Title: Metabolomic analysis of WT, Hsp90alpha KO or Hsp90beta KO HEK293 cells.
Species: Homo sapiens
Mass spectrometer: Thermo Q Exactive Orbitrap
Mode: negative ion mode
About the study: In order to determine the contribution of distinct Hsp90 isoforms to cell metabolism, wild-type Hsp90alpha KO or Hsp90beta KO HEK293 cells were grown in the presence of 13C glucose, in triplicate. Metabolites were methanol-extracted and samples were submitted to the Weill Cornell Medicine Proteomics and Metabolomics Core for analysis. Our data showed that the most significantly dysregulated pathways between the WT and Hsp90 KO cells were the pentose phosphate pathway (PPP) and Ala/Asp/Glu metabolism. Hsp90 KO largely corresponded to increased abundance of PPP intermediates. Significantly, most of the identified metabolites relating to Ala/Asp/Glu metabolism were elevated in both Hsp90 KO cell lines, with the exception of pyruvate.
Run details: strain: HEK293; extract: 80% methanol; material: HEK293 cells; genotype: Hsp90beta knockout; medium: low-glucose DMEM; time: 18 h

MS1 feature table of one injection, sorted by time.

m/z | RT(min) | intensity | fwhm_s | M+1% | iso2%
140.072 | 13.17 | 3.5e4 | 24 | - | -
211.061 | 13.17 | 3.5e4 | 40 | - | -
92.975 | 13.19 | 2.6e5 | 285 | - | -
135.045 | 13.19 | 2.3e5 | 417 | - | -
118.014 | 13.19 | 8.6e4 | 19 | - | -
724.922 | 13.19 | 7.3e4 | 9 | - | -
164.035 | 13.19 | 5.7e4 | 292 | - | -
139.017 | 13.19 | 5.0e4 | 20 | - | -
133.025 | 13.19 | 4.6e4 | 13 | - | -
919.888 | 13.19 | 4.4e4 | 10 | - | -
74.025 | 13.21 | 2.5e5 | 261 | - | -
367.067 | 13.21 | 2.4e5 | 15 | - | -
252.993 | 13.21 | 8.9e4 | 17 | - | -
365.061 | 13.21 | 8.8e4 | 14 | - | -
212.981 | 13.21 | 6.9e4 | 15 | - | -
73.912 | 13.21 | 6.4e4 | 5 | - | -
283.972 | 13.21 | 6.0e4 | 16 | - | -
260.026 | 13.21 | 5.5e4 | 16 | - | -
366.064 | 13.21 | 3.9e4 | 10 | - | -
222.077 | 13.21 | 3.8e4 | 262 | - | -
296.993 | 13.23 | 1.1e5 | 12 | - | -
606.978 | 13.23 | 8.9e4 | 17 | - | -
313.466 | 13.23 | 7.1e4 | 11 | - | -
535.037 | 13.23 | 6.3e4 | 12 | - | -
140.047 | 13.23 | 6.1e4 | 116 | - | -
128.030 | 13.23 | 4.4e4 | 225 | - | -
723.921 | 13.25 | 2.4e5 | 26 | - | -
356.999 | 13.25 | 1.8e5 | 31 | - | -
263.036 | 13.25 | 1.0e5 | 16 | - | -
560.167 | 13.25 | 9.9e4 | 9 | - | -
303.983 | 13.25 | 9.3e4 | 14 | - | -
641.918 | 13.25 | 8.2e4 | 19 | - | -
175.025 | 13.25 | 6.8e4 | 32 | - | -
98.967 | 13.25 | 5.9e4 | 6 | - | -
166.975 | 13.25 | 5.2e4 | 14 | - | -
576.952 | 13.25 | 4.4e4 | 14 | - | -
674.069 | 13.25 | 2.9e4 | 10 | - | -
301.475 | 13.27 | 3.3e5 | 12 | 20 | -
429.032 | 13.27 | 3.2e5 | 16 | 43 | -
294.991 | 13.27 | 2.8e5 | 15 | 38 | -
516.973 | 13.27 | 2.7e5 | 12 | 39 | -
625.940 | 13.27 | 2.4e5 | 19 | 33 | 21
116.007 | 13.27 | 2.1e5 | 7 | - | -
314.972 | 13.27 | 1.9e5 | 10 | 20 | -
286.478 | 13.27 | 1.2e5 | 11 | - | -
253.996 | 13.27 | 8.4e4 | 15 | 42 | -
102.056 | 13.27 | 7.7e4 | 296 | - | -
174.992 | 13.27 | 7.2e4 | 20 | - | -
261.029 | 13.27 | 6.2e4 | 14 | - | -
725.922 | 13.27 | 6.0e4 | 24 | - | -
630.956 | 13.27 | 5.5e4 | 14 | - | -
566.465 | 13.27 | 5.3e4 | 7 | 77 | -
199.134 | 13.27 | 4.1e4 | 12 | - | -
260.860 | 13.27 | 4.0e4 | 12 | - | -
563.937 | 13.27 | 3.3e4 | 9 | - | -
181.062 | 13.27 | 3.0e4 | 19 | - | -
608.985 | 13.29 | 2.1e5 | 22 | 18 | -
519.481 | 13.29 | 1.5e5 | 10 | 37 | -
282.462 | 13.29 | 1.4e5 | 15 | - | -
266.982 | 13.29 | 1.3e5 | 20 | - | -
517.975 | 13.29 | 1.1e5 | 14 | 58 | -
264.039 | 13.29 | 7.1e4 | 12 | - | -
150.002 | 13.29 | 6.5e4 | 286 | - | -
202.988 | 13.29 | 4.5e4 | 24 | - | -
313.969 | 13.29 | 3.8e4 | 11 | - | -
607.981 | 13.29 | 3.4e4 | 11 | - | -
149.036 | 13.29 | 3.3e4 | 22 | - | -
363.020 | 13.31 | 2.0e5 | 19 | - | -
254.999 | 13.31 | 1.8e5 | 19 | 19 | -
126.500 | 13.31 | 7.4e4 | 16 | - | -
728.939 | 13.31 | 6.1e4 | 22 | - | -
524.961 | 13.31 | 5.5e4 | 20 | - | -
144.992 | 13.31 | 5.2e4 | 255 | - | -
536.068 | 13.31 | 5.2e4 | 15 | - | -
89.007 | 13.31 | 3.7e4 | 9 | - | -
291.005 | 13.31 | 3.5e4 | 5 | - | -
194.057 | 13.31 | 3.4e4 | 33 | - | -
527.972 | 13.33 | 1.7e5 | 27 | - | -
565.964 | 13.33 | 9.8e4 | 16 | - | -
130.061 | 13.33 | 9.3e4 | 24 | - | -
568.472 | 13.33 | 8.6e4 | 10 | - | -
192.959 | 13.33 | 5.6e4 | 15 | - | -
306.753 | 13.33 | 5.4e4 | 15 | - | -
739.899 | 13.33 | 5.2e4 | 25 | - | -
91.050 | 13.33 | 5.0e4 | 34 | - | -
172.062 | 13.33 | 3.9e4 | 80 | - | -
206.057 | 13.35 | 3.7e4 | 130 | - | -
609.966 | 13.35 | 3.6e4 | 14 | - | -
178.051 | 13.35 | 3.4e4 | 83 | - | -
163.025 | 13.35 | 3.3e4 | 14 | - | -
349.054 | 13.37 | 5.7e4 | 15 | - | -
311.469 | 13.37 | 4.4e4 | 16 | - | -
647.922 | 13.37 | 4.2e4 | 24 | - | -
630.969 | 13.37 | 3.8e4 | 21 | - | -
196.942 | 13.37 | 3.3e4 | 20 | - | -
147.049 | 13.39 | 2.8e4 | 9 | - | -
74.219 | 13.39 | 2.7e4 | 7 | - | -
98.967 | 13.41 | 6.7e4 | 62 | - | -
208.036 | 13.41 | 4.2e4 | 266 | - | -
465.476 | 13.41 | 3.5e4 | 6 | - | -
